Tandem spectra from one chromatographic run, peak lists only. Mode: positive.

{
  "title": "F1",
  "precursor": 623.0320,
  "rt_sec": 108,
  "mz": [353.9617, 391.9781, 393.9700, 413.9767, 455.9926, 475.9942, 477.9903, 540.0071, 558.0185, 623.0308],
  "intensity": [14, 13, 27, 19, 17, 16, 15, 98, 30, 100]
}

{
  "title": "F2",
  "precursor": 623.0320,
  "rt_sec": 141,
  "mz": [331.9505, 393.9660, 395.9684, 415.9726, 455.9816, 475.9915, 477.9890, 540.0048, 558.0185, 623.0307],
  "intensity": [15, 15, 17, 15, 20, 16, 47, 100, 34, 94]
}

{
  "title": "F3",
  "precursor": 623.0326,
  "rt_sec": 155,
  "mz": [331.9483, 413.9689, 455.9837, 475.9908, 478.0135, 540.0092, 541.0028, 558.0190, 590.2705, 623.0275],
  "intensity": [15, 12, 13, 11, 9, 49, 16, 25, 9, 100]
}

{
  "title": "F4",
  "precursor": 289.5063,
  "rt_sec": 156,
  "mz": [84.0752, 120.0767, 123.0596, 129.0969, 136.0719, 229.1078, 245.1010, 261.0966, 262.1011, 275.1149],
  "intensity": [32, 22, 26, 79, 59, 22, 52, 75, 21, 100]
}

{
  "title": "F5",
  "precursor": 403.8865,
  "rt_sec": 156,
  "mz": [110.0650, 129.0978, 166.0587, 209.1455, 220.1041, 237.1317, 238.1348, 240.1315, 309.1519, 350.2215],
  "intensity": [41, 53, 35, 27, 28, 100, 20, 28, 19, 38]
}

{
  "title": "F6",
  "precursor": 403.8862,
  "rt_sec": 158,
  "mz": [110.0678, 129.1004, 166.0565, 180.1093, 220.1089, 223.1556, 237.1324, 240.1297, 251.1477, 350.2172],
  "intensity": [39, 36, 60, 16, 23, 16, 100, 29, 37, 34]
}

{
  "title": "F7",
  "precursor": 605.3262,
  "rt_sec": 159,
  "mz": [129.0965, 237.1361, 350.2182, 351.2289, 355.1557, 502.7711, 552.2738, 555.7940, 596.3230, 605.3246],
  "intensity": [18, 13, 24, 10, 11, 12, 12, 16, 11, 100]
}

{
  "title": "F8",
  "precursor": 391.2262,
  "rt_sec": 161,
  "mz": [86.0924, 129.0981, 141.0968, 157.0931, 169.0929, 173.1252, 185.1622, 216.0929, 284.1235, 360.2166],
  "intensity": [33, 100, 35, 46, 39, 39, 79, 52, 38, 51]
}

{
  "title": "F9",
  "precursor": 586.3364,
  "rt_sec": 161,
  "mz": [147.1115, 185.1624, 213.1573, 300.1922, 436.7503, 437.2467, 480.2590, 480.7614, 537.2994, 586.3347],
  "intensity": [9, 32, 23, 14, 12, 16, 33, 14, 8, 100]
}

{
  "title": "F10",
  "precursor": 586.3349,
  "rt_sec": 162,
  "mz": [185.1613, 187.1100, 213.1573, 300.1884, 436.7406, 437.2445, 480.2596, 480.2862, 527.7992, 586.3348],
  "intensity": [30, 17, 26, 28, 42, 51, 21, 20, 13, 100]
}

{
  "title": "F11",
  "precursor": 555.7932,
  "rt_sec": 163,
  "mz": [110.0683, 213.1218, 223.1535, 224.1574, 251.1491, 290.1677, 352.1939, 484.2395, 546.7902, 555.7905],
  "intensity": [15, 14, 22, 21, 76, 15, 17, 16, 17, 100]
}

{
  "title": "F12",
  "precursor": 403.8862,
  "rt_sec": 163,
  "mz": [84.0738, 110.0679, 129.0984, 166.0569, 209.1386, 220.1059, 237.1330, 240.1299, 350.2156, 352.1977],
  "intensity": [17, 33, 69, 48, 19, 30, 100, 18, 53, 20]
}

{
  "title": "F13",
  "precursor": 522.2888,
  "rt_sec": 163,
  "mz": [185.0877, 185.1609, 213.1564, 300.1888, 371.1545, 372.6956, 412.2140, 416.2133, 513.2679, 522.2875],
  "intensity": [18, 84, 100, 34, 18, 51, 27, 31, 21, 21]
}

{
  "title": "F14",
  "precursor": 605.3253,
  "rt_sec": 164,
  "mz": [166.0576, 209.1397, 237.1320, 251.1487, 350.2170, 356.1411, 451.2672, 538.2753, 555.7902, 605.3245],
  "intensity": [28, 13, 65, 12, 19, 10, 23, 11, 16, 100]
}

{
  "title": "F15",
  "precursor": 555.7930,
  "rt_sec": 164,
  "mz": [110.0651, 129.0987, 223.1531, 227.1028, 230.1086, 251.1529, 352.2017, 506.2417, 546.7842, 555.7935],
  "intensity": [20, 14, 27, 13, 14, 12, 11, 11, 21, 100]
}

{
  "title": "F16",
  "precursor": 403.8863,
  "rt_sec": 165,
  "mz": [84.0747, 110.0669, 129.0989, 166.0566, 209.1382, 220.1074, 237.1317, 240.1309, 251.1483, 350.2170],
  "intensity": [22, 25, 52, 61, 31, 34, 100, 21, 28, 49]
}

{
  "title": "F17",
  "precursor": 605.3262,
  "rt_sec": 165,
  "mz": [166.0585, 209.1380, 220.1041, 237.1329, 350.2206, 451.2654, 546.7853, 556.2948, 596.3160, 605.3263],
  "intensity": [9, 15, 13, 57, 28, 16, 15, 9, 9, 100]
}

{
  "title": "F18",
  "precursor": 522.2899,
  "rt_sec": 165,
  "mz": [185.1605, 201.1232, 213.1579, 300.1876, 372.6966, 416.2083, 416.7068, 461.2741, 513.2805, 522.2918],
  "intensity": [82, 21, 82, 31, 100, 31, 18, 18, 20, 23]
}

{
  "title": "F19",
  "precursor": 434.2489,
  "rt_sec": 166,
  "mz": [84.0768, 110.0669, 116.0643, 129.0986, 185.1615, 213.1631, 216.1337, 225.0966, 278.1467, 317.1777],
  "intensity": [32, 24, 23, 100, 63, 21, 44, 21, 20, 20]
}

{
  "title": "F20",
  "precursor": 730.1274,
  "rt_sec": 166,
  "mz": [127.0818, 155.0786, 244.1267, 245.1311, 252.1291, 331.1595, 332.1629, 504.2348, 536.9277, 568.9401],
  "intensity": [30, 18, 100, 15, 9, 26, 8, 16, 11, 8]
}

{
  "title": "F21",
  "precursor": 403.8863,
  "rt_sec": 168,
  "mz": [110.0666, 129.0978, 166.0576, 209.1373, 220.1059, 223.1520, 237.1325, 240.1322, 251.1472, 350.2151],
  "intensity": [36, 48, 39, 21, 27, 16, 100, 19, 28, 40]
}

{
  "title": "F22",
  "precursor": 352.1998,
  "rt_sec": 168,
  "mz": [106.0606, 116.0666, 129.0976, 136.0715, 156.0738, 160.0402, 173.1274, 189.0844, 216.1313, 338.1786],
  "intensity": [46, 29, 100, 33, 23, 29, 49, 22, 21, 31]
}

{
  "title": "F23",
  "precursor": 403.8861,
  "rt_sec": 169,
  "mz": [110.0668, 129.0985, 166.0575, 209.1375, 220.1063, 223.1515, 237.1326, 240.1322, 251.1476, 350.2172],
  "intensity": [29, 56, 40, 23, 35, 18, 100, 26, 28, 46]
}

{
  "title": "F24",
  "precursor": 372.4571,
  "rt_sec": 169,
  "mz": [110.0672, 157.0560, 181.1076, 201.1209, 209.1005, 251.1493, 253.1616, 266.1613, 328.1489, 366.1741],
  "intensity": [100, 16, 27, 23, 42, 17, 17, 16, 15, 16]
}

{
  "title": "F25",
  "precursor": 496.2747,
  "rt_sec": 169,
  "mz": [110.0673, 175.0701, 209.0994, 215.1358, 424.8957, 425.2352, 428.9199, 457.2499, 479.2703, 496.2699],
  "intensity": [40, 31, 37, 100, 41, 30, 28, 22, 40, 94]
}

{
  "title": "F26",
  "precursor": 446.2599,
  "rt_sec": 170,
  "mz": [104.0467, 120.0765, 129.0969, 155.0391, 166.0823, 172.0658, 226.1549, 281.1926, 325.2213, 392.9860],
  "intensity": [25, 100, 53, 18, 69, 22, 23, 17, 18, 19]
}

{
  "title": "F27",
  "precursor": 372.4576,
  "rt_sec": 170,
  "mz": [110.0661, 129.0988, 157.0580, 181.1044, 201.1208, 209.1021, 251.1499, 266.1587, 328.1520, 366.1789],
  "intensity": [100, 27, 12, 22, 18, 36, 14, 12, 12, 12]
}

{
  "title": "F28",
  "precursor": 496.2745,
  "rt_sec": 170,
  "mz": [110.0676, 157.0573, 203.0632, 209.1014, 215.1384, 251.1485, 424.8974, 425.2299, 479.2679, 496.2734],
  "intensity": [43, 20, 29, 32, 44, 21, 34, 19, 31, 100]
}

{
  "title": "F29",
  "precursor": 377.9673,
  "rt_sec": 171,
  "mz": [84.0760, 110.0652, 118.0841, 129.0992, 187.0735, 195.0829, 240.1303, 305.1704, 323.1884, 354.2213],
  "intensity": [100, 67, 26, 98, 37, 44, 30, 40, 48, 25]
}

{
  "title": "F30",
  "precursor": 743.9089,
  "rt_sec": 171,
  "mz": [155.0792, 453.2047, 570.2726, 575.8140, 636.8394, 642.8851, 721.3461, 741.0659, 742.0695, 743.9077],
  "intensity": [6, 5, 3, 3, 6, 7, 4, 4, 3, 100]
}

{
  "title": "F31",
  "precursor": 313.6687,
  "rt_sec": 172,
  "mz": [110.0670, 129.0985, 136.0710, 156.0734, 181.1076, 186.0828, 192.0723, 209.1008, 212.1003, 266.1610],
  "intensity": [100, 36, 20, 79, 24, 21, 30, 47, 23, 20]
}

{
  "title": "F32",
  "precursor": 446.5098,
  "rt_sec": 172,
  "mz": [120.0761, 121.0796, 127.0457, 129.0985, 166.0831, 167.0824, 172.0705, 173.1246, 226.1533, 255.1061],
  "intensity": [100, 16, 19, 62, 71, 14, 12, 15, 32, 14]
}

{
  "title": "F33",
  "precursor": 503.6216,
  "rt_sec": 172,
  "mz": [86.0902, 110.0678, 118.0826, 136.0760, 186.1217, 189.1213, 216.0985, 243.1496, 403.7541, 496.8019],
  "intensity": [64, 100, 68, 45, 48, 92, 50, 48, 51, 71]
}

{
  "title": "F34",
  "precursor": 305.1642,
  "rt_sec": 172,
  "mz": [86.0939, 112.0819, 120.0788, 129.0984, 133.0573, 173.1229, 184.1038, 209.0905, 226.1212, 237.1309],
  "intensity": [14, 21, 21, 100, 14, 49, 50, 26, 17, 16]
}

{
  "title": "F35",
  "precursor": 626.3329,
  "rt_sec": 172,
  "mz": [156.0758, 195.0869, 228.1329, 594.6761, 595.0051, 595.3390, 596.0009, 623.0264, 624.3092, 626.3304],
  "intensity": [15, 11, 13, 37, 24, 19, 13, 16, 15, 100]
}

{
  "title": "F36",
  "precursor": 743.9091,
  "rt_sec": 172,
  "mz": [226.1149, 227.1221, 524.2495, 537.7704, 576.5124, 589.8019, 626.4011, 706.8491, 741.3587, 743.9072],
  "intensity": [5, 5, 7, 7, 4, 6, 4, 4, 14, 100]
}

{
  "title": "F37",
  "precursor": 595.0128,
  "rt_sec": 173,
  "mz": [166.0844, 187.0679, 189.0652, 494.3090, 515.9823, 539.6489, 540.3277, 578.8570, 592.3021, 595.0117],
  "intensity": [11, 7, 12, 7, 9, 22, 8, 8, 9, 100]
}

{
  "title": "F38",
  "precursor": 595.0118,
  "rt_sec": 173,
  "mz": [129.0994, 166.0839, 226.1501, 303.1082, 304.1185, 531.9891, 539.6447, 539.9954, 540.3104, 595.0089],
  "intensity": [6, 16, 6, 8, 6, 7, 13, 10, 10, 100]
}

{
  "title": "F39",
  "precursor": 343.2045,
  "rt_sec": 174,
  "mz": [110.0660, 120.0767, 129.0955, 130.1029, 156.0799, 166.0627, 181.1077, 185.1662, 209.1007, 227.1007],
  "intensity": [32, 100, 18, 18, 16, 20, 19, 16, 51, 17]
}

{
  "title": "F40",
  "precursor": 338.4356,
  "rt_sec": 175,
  "mz": [110.0683, 129.0984, 141.0603, 143.1149, 156.0745, 181.1045, 209.1014, 228.1315, 229.1336, 319.1390],
  "intensity": [100, 53, 29, 33, 53, 40, 25, 77, 30, 36]
}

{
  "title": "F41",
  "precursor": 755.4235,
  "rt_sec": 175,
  "mz": [155.0804, 368.1537, 440.2401, 522.2884, 605.8227, 632.2714, 696.3907, 725.7261, 746.4252, 755.4227],
  "intensity": [5, 7, 6, 5, 13, 5, 6, 7, 6, 100]
}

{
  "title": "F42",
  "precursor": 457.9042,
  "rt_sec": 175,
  "mz": [110.0669, 118.0820, 129.0988, 136.0715, 185.0878, 215.1356, 220.1064, 240.1276, 328.1508, 345.1595],
  "intensity": [36, 28, 58, 35, 27, 100, 29, 22, 22, 39]
}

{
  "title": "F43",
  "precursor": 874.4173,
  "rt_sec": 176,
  "mz": [226.1158, 244.1235, 401.1988, 402.1948, 589.2700, 743.8975, 757.3321, 757.3795, 794.1036, 874.4122],
  "intensity": [9, 17, 37, 6, 5, 6, 10, 6, 7, 100]
}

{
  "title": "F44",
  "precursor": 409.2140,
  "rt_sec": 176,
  "mz": [110.0675, 129.0977, 136.0735, 166.0582, 166.0839, 181.1045, 209.0997, 226.1141, 237.1294, 409.2183],
  "intensity": [54, 100, 27, 29, 24, 56, 90, 24, 33, 24]
}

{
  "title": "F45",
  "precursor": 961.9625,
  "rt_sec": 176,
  "mz": [385.2501, 690.8992, 693.8022, 782.7014, 788.3525, 790.8060, 887.8094, 959.4382, 959.9589, 961.9639],
  "intensity": [11, 12, 11, 13, 11, 11, 12, 16, 11, 100]
}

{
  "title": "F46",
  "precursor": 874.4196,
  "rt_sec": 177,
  "mz": [226.1181, 286.1353, 337.1480, 383.1958, 401.2020, 402.2088, 456.2046, 474.2232, 502.2512, 874.4131],
  "intensity": [12, 16, 10, 12, 100, 18, 10, 12, 13, 34]
}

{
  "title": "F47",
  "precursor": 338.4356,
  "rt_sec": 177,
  "mz": [110.0665, 113.0662, 129.0981, 143.1144, 156.0733, 171.1095, 209.1008, 228.1317, 266.1586, 319.1353],
  "intensity": [100, 15, 40, 27, 47, 38, 25, 50, 19, 18]
}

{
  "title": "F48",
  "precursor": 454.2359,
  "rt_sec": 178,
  "mz": [110.0658, 129.0982, 143.1159, 156.0732, 171.1086, 209.1010, 228.1319, 257.1205, 266.1584, 436.2288],
  "intensity": [77, 52, 28, 48, 30, 29, 33, 32, 38, 100]
}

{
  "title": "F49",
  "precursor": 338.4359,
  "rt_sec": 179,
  "mz": [110.0663, 129.0984, 143.1137, 156.0737, 171.1102, 181.1078, 209.0990, 228.1311, 266.1618, 319.1385],
  "intensity": [100, 55, 14, 67, 39, 14, 38, 48, 15, 14]
}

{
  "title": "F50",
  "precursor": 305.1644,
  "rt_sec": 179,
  "mz": [84.0762, 120.0752, 129.0976, 139.0837, 173.1244, 184.1052, 209.0905, 226.1168, 244.1269, 294.1805],
  "intensity": [22, 23, 100, 13, 55, 22, 51, 32, 12, 13]
}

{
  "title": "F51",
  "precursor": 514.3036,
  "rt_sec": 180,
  "mz": [166.0837, 181.1063, 209.1006, 215.1371, 237.1183, 302.1909, 478.7887, 496.7907, 497.2987, 514.3076],
  "intensity": [17, 32, 38, 26, 18, 12, 17, 40, 13, 100]
}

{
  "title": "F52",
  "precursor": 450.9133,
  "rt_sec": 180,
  "mz": [110.0664, 129.0986, 143.1138, 156.0734, 171.1100, 186.0844, 228.1317, 266.1596, 319.1388, 447.2343],
  "intensity": [100, 81, 87, 94, 51, 58, 85, 62, 60, 44]
}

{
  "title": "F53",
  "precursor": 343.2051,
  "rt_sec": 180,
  "mz": [84.0749, 103.0503, 110.0673, 120.0762, 129.0977, 166.0831, 186.1227, 192.0750, 195.0830, 209.1029],
  "intensity": [12, 10, 21, 100, 18, 19, 9, 16, 12, 22]
}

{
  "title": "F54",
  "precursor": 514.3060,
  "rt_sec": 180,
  "mz": [166.0842, 171.1073, 209.0993, 227.0992, 396.2441, 431.7643, 432.2603, 496.7791, 497.2842, 514.3065],
  "intensity": [29, 16, 35, 15, 32, 36, 18, 31, 19, 100]
}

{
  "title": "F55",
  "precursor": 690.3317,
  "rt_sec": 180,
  "mz": [217.0813, 229.1154, 244.0894, 316.1476, 375.1839, 417.1952, 445.1906, 560.2283, 673.3170, 690.3250],
  "intensity": [100, 77, 44, 55, 44, 44, 41, 35, 39, 41]
}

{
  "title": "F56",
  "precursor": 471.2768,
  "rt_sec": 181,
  "mz": [120.0765, 129.0977, 136.0698, 166.0821, 171.1113, 203.1199, 226.1533, 237.1209, 251.1001, 457.2749],
  "intensity": [100, 54, 56, 27, 23, 25, 23, 32, 22, 24]
}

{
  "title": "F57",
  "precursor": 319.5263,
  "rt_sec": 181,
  "mz": [84.0743, 98.0939, 110.0663, 120.0759, 129.0994, 131.0499, 155.1158, 167.0853, 200.1771, 221.1106],
  "intensity": [17, 11, 20, 100, 41, 12, 12, 13, 19, 12]
}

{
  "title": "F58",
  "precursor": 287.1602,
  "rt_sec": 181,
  "mz": [110.0672, 113.0676, 116.0669, 120.0757, 169.1066, 178.1293, 186.1300, 214.1268, 223.1510, 245.0981],
  "intensity": [20, 17, 25, 34, 18, 18, 13, 100, 14, 19]
}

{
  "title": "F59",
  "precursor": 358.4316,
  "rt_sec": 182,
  "mz": [103.0494, 110.0679, 120.0766, 129.0977, 201.1174, 207.1217, 210.1550, 235.1140, 236.0669, 249.1397],
  "intensity": [12, 37, 100, 60, 19, 11, 11, 13, 11, 11]
}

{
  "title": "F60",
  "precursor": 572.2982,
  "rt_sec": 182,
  "mz": [173.1263, 183.1470, 203.0986, 229.1514, 291.1442, 292.1448, 372.6926, 442.2281, 464.7100, 543.2753],
  "intensity": [52, 45, 41, 86, 100, 49, 61, 49, 61, 50]
}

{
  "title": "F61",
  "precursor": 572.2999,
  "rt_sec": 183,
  "mz": [129.0994, 185.0901, 229.1513, 231.0990, 232.1027, 286.1339, 442.2312, 464.7200, 507.2594, 543.2728],
  "intensity": [39, 39, 100, 45, 39, 39, 51, 73, 50, 40]
}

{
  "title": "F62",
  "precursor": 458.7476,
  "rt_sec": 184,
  "mz": [110.0662, 129.0985, 166.0577, 166.0848, 201.1189, 229.1523, 237.1354, 409.2140, 456.6842, 457.1863],
  "intensity": [41, 100, 29, 36, 32, 32, 28, 29, 28, 30]
}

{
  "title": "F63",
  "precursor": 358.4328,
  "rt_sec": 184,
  "mz": [103.0507, 110.0676, 120.0768, 129.0984, 166.0827, 200.1366, 207.1228, 209.1055, 226.1510, 227.1112],
  "intensity": [16, 23, 100, 69, 28, 17, 26, 14, 28, 20]
}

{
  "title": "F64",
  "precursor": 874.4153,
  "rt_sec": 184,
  "mz": [213.0842, 284.1216, 383.1886, 401.2013, 402.2063, 456.2067, 474.2160, 502.2481, 757.3391, 874.4129],
  "intensity": [7, 10, 5, 100, 20, 12, 6, 10, 5, 26]
}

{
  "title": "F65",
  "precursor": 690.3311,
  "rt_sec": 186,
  "mz": [217.0789, 229.1170, 246.1419, 316.1488, 344.1425, 375.1875, 445.1916, 559.2331, 560.2175, 690.3300],
  "intensity": [100, 41, 42, 85, 35, 28, 65, 35, 46, 41]
}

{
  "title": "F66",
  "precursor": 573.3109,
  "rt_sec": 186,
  "mz": [120.0764, 129.0981, 197.0990, 203.1007, 227.1152, 229.1557, 251.1473, 413.2275, 556.2834, 573.3143],
  "intensity": [16, 17, 11, 10, 10, 16, 12, 20, 21, 100]
}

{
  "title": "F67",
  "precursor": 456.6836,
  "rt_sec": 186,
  "mz": [110.0667, 129.0989, 183.1437, 203.1009, 213.0827, 325.1855, 370.6525, 385.1372, 407.1509, 456.6885],
  "intensity": [31, 54, 39, 62, 29, 40, 30, 37, 83, 100]
}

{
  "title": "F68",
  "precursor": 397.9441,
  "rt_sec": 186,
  "mz": [110.0661, 120.0765, 181.1089, 201.1188, 215.1349, 225.0956, 229.1520, 231.1199, 240.1343, 267.1069],
  "intensity": [100, 60, 22, 29, 24, 22, 33, 32, 23, 38]
}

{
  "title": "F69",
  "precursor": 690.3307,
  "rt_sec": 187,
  "mz": [217.0793, 229.1154, 246.1415, 294.1436, 316.1504, 344.1440, 375.1832, 435.1878, 445.1966, 690.3300],
  "intensity": [100, 41, 35, 23, 48, 30, 24, 27, 40, 23]
}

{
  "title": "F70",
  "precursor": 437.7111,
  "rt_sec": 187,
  "mz": [110.0667, 118.0821, 136.0719, 189.1212, 213.0848, 227.1120, 231.1125, 249.1212, 284.1208, 401.2032],
  "intensity": [41, 46, 40, 37, 100, 34, 35, 32, 80, 53]
}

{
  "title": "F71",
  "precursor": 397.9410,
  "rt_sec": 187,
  "mz": [86.0905, 110.0685, 120.0763, 129.0972, 187.1393, 229.1536, 231.1188, 239.1104, 248.1575, 280.1385],
  "intensity": [23, 68, 100, 22, 24, 22, 27, 21, 22, 25]
}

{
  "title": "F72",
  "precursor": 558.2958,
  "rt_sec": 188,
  "mz": [85.0216, 110.0661, 132.0971, 223.1511, 237.1249, 243.1344, 244.0920, 251.1483, 304.1846, 558.2953],
  "intensity": [17, 27, 33, 33, 18, 24, 16, 35, 17, 100]
}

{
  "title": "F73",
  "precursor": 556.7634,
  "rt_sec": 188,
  "mz": [110.0672, 120.0774, 129.0988, 223.1517, 243.1293, 251.1467, 374.1686, 433.7094, 448.7166, 480.2339],
  "intensity": [77, 66, 87, 100, 46, 47, 33, 32, 45, 33]
}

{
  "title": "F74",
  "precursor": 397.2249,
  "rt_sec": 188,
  "mz": [86.0910, 110.0669, 120.0762, 129.0979, 225.0951, 231.1181, 239.1137, 248.1594, 251.1493, 267.1049],
  "intensity": [16, 83, 100, 11, 12, 19, 11, 12, 17, 24]
}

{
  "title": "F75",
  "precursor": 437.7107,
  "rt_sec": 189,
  "mz": [86.0909, 110.0658, 118.0816, 120.0776, 201.1193, 213.0835, 284.1213, 314.1348, 383.1902, 401.2024],
  "intensity": [39, 31, 55, 63, 60, 100, 82, 35, 40, 81]
}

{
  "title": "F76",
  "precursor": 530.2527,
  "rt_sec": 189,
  "mz": [110.0667, 120.0779, 185.1592, 227.1087, 249.1212, 253.1142, 263.1384, 267.1119, 277.1169, 447.2029],
  "intensity": [42, 59, 52, 24, 42, 65, 100, 33, 38, 27]
}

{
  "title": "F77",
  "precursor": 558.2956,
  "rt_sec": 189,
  "mz": [110.0666, 120.0761, 173.1242, 223.1550, 251.1497, 258.1414, 440.2383, 499.7680, 549.2917, 558.2996],
  "intensity": [30, 22, 15, 13, 20, 14, 13, 14, 15, 100]
}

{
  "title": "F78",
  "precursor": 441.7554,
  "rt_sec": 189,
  "mz": [86.0891, 110.0684, 120.0750, 129.0988, 136.0708, 187.1414, 215.1347, 226.1544, 229.1494, 279.1356],
  "intensity": [35, 50, 100, 56, 73, 54, 56, 56, 85, 34]
}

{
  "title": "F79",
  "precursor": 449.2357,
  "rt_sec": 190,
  "mz": [110.0650, 120.0725, 129.0974, 136.0724, 173.1258, 175.0695, 201.1197, 219.1313, 423.1885, 437.2067],
  "intensity": [52, 60, 100, 55, 57, 51, 40, 31, 41, 53]
}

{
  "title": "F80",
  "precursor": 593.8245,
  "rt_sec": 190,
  "mz": [129.0974, 229.1157, 247.1243, 370.2447, 406.7321, 483.3288, 535.2871, 591.8080, 592.3090, 593.8267],
  "intensity": [26, 63, 28, 29, 33, 27, 46, 100, 96, 74]
}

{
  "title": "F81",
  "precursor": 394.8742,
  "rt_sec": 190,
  "mz": [86.0908, 110.0667, 115.0454, 120.0759, 129.0977, 132.0977, 157.0573, 209.1008, 286.1415, 371.2376],
  "intensity": [29, 100, 27, 73, 34, 26, 49, 57, 34, 29]
}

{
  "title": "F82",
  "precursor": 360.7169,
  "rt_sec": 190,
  "mz": [110.0644, 120.0751, 129.0967, 136.0717, 165.0495, 230.1492, 267.1781, 279.1324, 311.2129, 329.2252],
  "intensity": [25, 69, 100, 23, 23, 24, 24, 34, 31, 24]
}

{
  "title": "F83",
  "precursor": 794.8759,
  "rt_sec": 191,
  "mz": [212.1012, 401.2046, 422.2348, 435.1876, 636.8077, 637.3044, 637.8023, 791.4068, 792.4088, 794.8762],
  "intensity": [21, 10, 11, 15, 25, 24, 13, 10, 12, 100]
}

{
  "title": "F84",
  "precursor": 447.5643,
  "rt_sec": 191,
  "mz": [110.0668, 120.0772, 127.0441, 129.0971, 136.0731, 157.0554, 203.0595, 209.0999, 213.0872, 305.1792],
  "intensity": [62, 45, 25, 100, 37, 35, 25, 28, 29, 27]
}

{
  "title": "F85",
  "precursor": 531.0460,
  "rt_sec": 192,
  "mz": [110.0674, 120.0768, 129.0984, 185.1617, 201.1194, 213.1568, 227.1122, 263.1358, 277.1144, 355.1692],
  "intensity": [27, 27, 49, 100, 34, 89, 35, 32, 26, 30]
}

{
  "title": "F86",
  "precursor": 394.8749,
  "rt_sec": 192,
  "mz": [86.0917, 110.0671, 120.0769, 129.0989, 157.0572, 175.0697, 181.1055, 209.1017, 251.1455, 322.1873],
  "intensity": [19, 100, 25, 26, 30, 18, 22, 31, 17, 17]
}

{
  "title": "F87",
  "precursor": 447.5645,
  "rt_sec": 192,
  "mz": [84.0762, 86.0911, 110.0680, 129.0981, 157.0575, 159.0904, 175.0714, 181.1036, 201.1224, 203.0680],
  "intensity": [21, 34, 27, 100, 59, 22, 27, 26, 18, 19]
}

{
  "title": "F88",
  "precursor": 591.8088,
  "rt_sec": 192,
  "mz": [129.0990, 147.1092, 260.0849, 345.1791, 373.1706, 407.1913, 489.2630, 490.7776, 582.7948, 591.8071],
  "intensity": [8, 16, 13, 8, 10, 12, 13, 16, 8, 100]
}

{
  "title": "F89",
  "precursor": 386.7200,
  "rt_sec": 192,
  "mz": [86.0896, 102.0507, 127.0875, 129.0947, 232.1382, 244.0921, 246.1811, 271.1748, 272.1747, 345.2242],
  "intensity": [18, 52, 17, 18, 41, 20, 17, 21, 20, 100]
}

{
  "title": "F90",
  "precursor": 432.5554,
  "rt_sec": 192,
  "mz": [110.0670, 120.0768, 129.0988, 209.1010, 215.1374, 251.1497, 257.1364, 263.1352, 275.1227, 417.2000],
  "intensity": [100, 96, 60, 27, 79, 49, 35, 60, 50, 29]
}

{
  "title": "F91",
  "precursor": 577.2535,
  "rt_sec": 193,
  "mz": [120.0755, 166.0822, 185.1624, 213.1564, 276.1306, 277.1158, 432.1366, 460.2420, 509.2781, 574.8284],
  "intensity": [31, 74, 100, 43, 53, 88, 61, 31, 38, 37]
}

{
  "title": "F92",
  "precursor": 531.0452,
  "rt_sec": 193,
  "mz": [120.0768, 129.0978, 141.0989, 166.0831, 185.1618, 213.1578, 215.1369, 249.1225, 253.1159, 263.1353],
  "intensity": [51, 68, 36, 35, 100, 67, 48, 52, 55, 69]
}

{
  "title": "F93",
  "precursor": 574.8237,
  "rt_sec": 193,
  "mz": [185.1609, 211.1419, 213.1582, 229.1513, 276.1341, 277.1184, 459.7424, 509.2741, 509.7766, 574.8200],
  "intensity": [64, 22, 38, 87, 21, 35, 63, 31, 29, 100]
}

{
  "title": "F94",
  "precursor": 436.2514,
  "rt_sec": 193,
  "mz": [86.0895, 120.0761, 129.0982, 175.1145, 183.1099, 228.1328, 244.0903, 263.1360, 401.2876, 434.2196],
  "intensity": [37, 71, 37, 49, 37, 44, 46, 100, 36, 51]
}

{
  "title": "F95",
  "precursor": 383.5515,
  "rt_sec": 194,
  "mz": [86.0903, 110.0670, 115.0814, 129.0966, 132.0981, 201.1189, 226.1176, 231.1216, 258.1072, 351.1398],
  "intensity": [45, 100, 58, 45, 90, 49, 84, 42, 42, 67]
}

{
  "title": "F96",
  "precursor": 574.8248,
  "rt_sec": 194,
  "mz": [120.0768, 229.1537, 231.1678, 326.2055, 459.7424, 460.2428, 509.2753, 509.7769, 564.3252, 574.8223],
  "intensity": [20, 100, 23, 16, 45, 35, 40, 19, 25, 84]
}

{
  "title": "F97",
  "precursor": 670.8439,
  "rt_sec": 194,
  "mz": [113.0683, 129.0961, 227.1032, 229.1506, 230.1112, 430.2260, 498.2038, 527.2963, 668.3392, 670.8406],
  "intensity": [6, 28, 6, 11, 11, 11, 6, 6, 7, 100]
}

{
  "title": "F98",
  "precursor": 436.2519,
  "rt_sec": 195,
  "mz": [110.0667, 120.0748, 129.0983, 136.0724, 175.1143, 211.1064, 226.1170, 263.1382, 341.1142, 434.2205],
  "intensity": [88, 39, 69, 27, 26, 31, 23, 100, 23, 56]
}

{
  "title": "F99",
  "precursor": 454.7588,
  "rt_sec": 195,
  "mz": [110.0665, 129.0980, 136.0731, 173.1239, 209.1052, 229.1498, 255.1416, 323.1798, 326.1794, 425.2536],
  "intensity": [73, 36, 30, 26, 52, 38, 100, 31, 82, 28]
}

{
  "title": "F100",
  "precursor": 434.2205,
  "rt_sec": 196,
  "mz": [110.0668, 120.0764, 129.0980, 226.1155, 235.1143, 251.1496, 263.1365, 264.1395, 289.1562, 434.2203],
  "intensity": [67, 39, 68, 16, 15, 16, 100, 21, 17, 33]
}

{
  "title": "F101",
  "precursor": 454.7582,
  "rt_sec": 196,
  "mz": [110.0677, 120.0756, 129.0981, 209.1003, 229.1514, 255.1416, 308.1695, 326.1787, 380.2096, 425.2513],
  "intensity": [45, 49, 33, 22, 41, 100, 34, 33, 21, 18]
}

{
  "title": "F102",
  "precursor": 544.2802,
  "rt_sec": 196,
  "mz": [132.0994, 159.0880, 188.0667, 201.1190, 205.0954, 367.1892, 405.8694, 406.2055, 530.2793, 544.2783],
  "intensity": [20, 38, 100, 24, 43, 28, 85, 38, 19, 57]
}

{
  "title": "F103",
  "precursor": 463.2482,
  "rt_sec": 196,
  "mz": [101.0667, 110.0647, 120.0770, 129.0993, 185.1609, 209.1002, 213.1545, 346.1617, 455.9114, 456.2415],
  "intensity": [57, 87, 53, 43, 100, 45, 54, 40, 40, 40]
}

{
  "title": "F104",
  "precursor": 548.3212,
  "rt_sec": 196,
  "mz": [120.0745, 136.0728, 199.1771, 201.1206, 227.1737, 263.1401, 325.1881, 429.2339, 435.2383, 539.3212],
  "intensity": [29, 29, 100, 56, 41, 20, 31, 19, 19, 32]
}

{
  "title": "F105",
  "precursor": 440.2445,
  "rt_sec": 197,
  "mz": [86.0924, 110.0660, 120.0763, 123.0391, 129.0975, 131.0779, 136.0719, 165.0532, 182.0778, 267.1047],
  "intensity": [27, 100, 57, 33, 39, 59, 77, 25, 34, 23]
}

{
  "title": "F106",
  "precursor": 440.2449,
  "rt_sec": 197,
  "mz": [86.0933, 110.0671, 120.0764, 131.0767, 136.0720, 157.1299, 165.0508, 182.0788, 209.1008, 215.1358],
  "intensity": [19, 100, 44, 45, 78, 27, 30, 36, 19, 26]
}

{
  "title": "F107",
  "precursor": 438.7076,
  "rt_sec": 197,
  "mz": [86.0913, 110.0664, 120.0773, 131.0774, 136.0706, 165.0517, 182.0778, 209.1022, 215.1350, 267.1041],
  "intensity": [25, 100, 50, 34, 61, 28, 28, 25, 22, 18]
}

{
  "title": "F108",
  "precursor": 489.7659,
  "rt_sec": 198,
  "mz": [110.0675, 120.0757, 129.0976, 187.1052, 201.1197, 223.1522, 227.0996, 229.1155, 229.1515, 279.1329],
  "intensity": [47, 100, 55, 81, 51, 55, 36, 37, 35, 50]
}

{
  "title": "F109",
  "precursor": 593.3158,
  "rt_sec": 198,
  "mz": [173.1253, 185.1617, 201.0847, 213.1607, 294.1824, 449.9044, 473.2413, 487.9260, 563.6324, 563.9589],
  "intensity": [25, 100, 74, 84, 32, 26, 25, 41, 34, 37]
}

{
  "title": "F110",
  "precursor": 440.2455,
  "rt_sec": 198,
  "mz": [86.0905, 110.0664, 120.0760, 131.0776, 136.0722, 159.0732, 165.0510, 182.0794, 209.0998, 215.1379],
  "intensity": [17, 100, 48, 63, 31, 18, 32, 24, 22, 21]
}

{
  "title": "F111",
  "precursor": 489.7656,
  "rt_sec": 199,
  "mz": [120.0760, 129.0993, 187.1036, 201.1201, 223.1505, 227.0981, 229.1138, 237.1199, 244.0881, 251.1507],
  "intensity": [47, 32, 100, 43, 31, 29, 33, 37, 30, 37]
}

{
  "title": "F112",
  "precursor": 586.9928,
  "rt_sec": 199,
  "mz": [110.0684, 129.0977, 131.0760, 159.0742, 165.0512, 201.1197, 215.1381, 496.2745, 584.6086, 586.9944],
  "intensity": [39, 27, 93, 45, 33, 35, 43, 26, 37, 100]
}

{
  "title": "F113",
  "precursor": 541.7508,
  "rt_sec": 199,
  "mz": [120.0757, 132.0966, 209.0999, 212.1013, 215.1378, 238.1188, 299.1350, 327.1301, 426.1986, 538.2232],
  "intensity": [50, 36, 50, 40, 36, 37, 46, 38, 34, 100]
}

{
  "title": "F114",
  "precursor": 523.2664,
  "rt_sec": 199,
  "mz": [118.0817, 159.0871, 197.1277, 201.1217, 296.1586, 395.2309, 409.1804, 413.2377, 473.2101, 473.7076],
  "intensity": [35, 37, 37, 41, 35, 81, 43, 41, 100, 58]
}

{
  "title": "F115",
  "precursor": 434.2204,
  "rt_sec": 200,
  "mz": [84.0749, 110.0665, 129.0976, 166.0580, 235.1161, 251.1482, 263.1365, 264.1404, 337.1468, 434.2191],
  "intensity": [11, 34, 44, 10, 10, 13, 100, 22, 12, 47]
}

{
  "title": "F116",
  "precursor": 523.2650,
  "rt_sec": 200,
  "mz": [118.0810, 120.0780, 136.0730, 266.1206, 278.1480, 296.1581, 413.2384, 473.2096, 473.7112, 517.2589],
  "intensity": [46, 41, 63, 46, 54, 41, 40, 100, 45, 50]
}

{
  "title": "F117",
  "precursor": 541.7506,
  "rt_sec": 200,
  "mz": [120.0774, 132.0974, 203.1316, 209.1005, 212.1003, 238.1146, 327.1311, 397.2077, 440.6844, 538.2256],
  "intensity": [36, 41, 35, 66, 82, 51, 43, 78, 40, 100]
}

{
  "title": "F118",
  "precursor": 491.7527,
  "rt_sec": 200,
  "mz": [120.0762, 187.1042, 188.1065, 223.1536, 227.1003, 229.1529, 251.1493, 263.1357, 298.1393, 326.1689],
  "intensity": [17, 100, 13, 19, 29, 22, 39, 16, 18, 13]
}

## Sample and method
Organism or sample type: Homo sapiens
Instrument: maXis
Preparation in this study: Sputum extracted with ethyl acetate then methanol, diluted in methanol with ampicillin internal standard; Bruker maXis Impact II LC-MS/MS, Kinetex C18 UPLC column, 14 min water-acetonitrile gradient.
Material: sputum
Clinical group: cystic fibrosis
Extract: ethyl acetate and methanol
Method: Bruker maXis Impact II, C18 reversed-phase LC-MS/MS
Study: Longitudinal CF Sputum Samples
